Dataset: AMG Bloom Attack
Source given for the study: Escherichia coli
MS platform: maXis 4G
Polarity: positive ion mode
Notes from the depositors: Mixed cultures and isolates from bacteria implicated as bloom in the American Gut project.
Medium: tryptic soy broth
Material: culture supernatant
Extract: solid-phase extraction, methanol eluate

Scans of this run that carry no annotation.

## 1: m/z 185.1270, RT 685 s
83.088 11
86.093 25
89.037 11
97.062 12
115.096 12
116.973 14
121.073 12
129.105 11
130.069 11
133.025 10
138.067 11
155.975 9
163.114 27
173.083 10
181.117 16
181.948 13
182.080 13
185.129 100

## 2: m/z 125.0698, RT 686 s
84.959 14
97.099 8
108.037 4
119.010 6
125.069 100

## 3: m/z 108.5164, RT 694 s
77.996 9
87.004 100
90.948 24
95.009 71
95.985 17
96.008 35
96.107 10
97.920 12

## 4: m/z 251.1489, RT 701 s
110.072 17
136.087 9
138.068 8
147.043 13
151.057 9
167.069 8
178.137 5
180.065 8
189.071 10
236.116 6
251.148 100

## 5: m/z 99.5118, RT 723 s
74.936 7
88.007 27
97.009 100

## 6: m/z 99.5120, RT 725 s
75.933 5
88.008 8
89.004 7
97.009 100
98.006 29

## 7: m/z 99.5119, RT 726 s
88.004 9
97.011 100
98.006 17

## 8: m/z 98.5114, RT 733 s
77.999 7
87.005 80
88.002 8
88.022 9
90.948 9
95.019 10
96.009 100
97.009 34

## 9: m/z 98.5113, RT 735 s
87.003 72
90.947 7
95.951 5
96.008 100
97.010 16

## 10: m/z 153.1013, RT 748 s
107.059 13
108.957 11
110.103 8
122.085 8
123.093 20
124.076 11
135.093 17
136.096 16
142.973 11
143.060 10
153.104 100

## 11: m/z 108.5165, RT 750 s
77.998 11
78.991 9
86.004 11
87.004 100
87.074 3
87.090 4
88.003 4
96.008 62
96.911 9
104.037 6

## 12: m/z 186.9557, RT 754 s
75.924 27
97.991 36
105.929 33
109.989 35
111.967 34
128.949 63
144.040 30
146.960 47
147.967 33
152.062 54
153.071 45
161.072 36
161.992 33
163.946 46
164.073 28
165.147 46
173.078 29
181.952 100
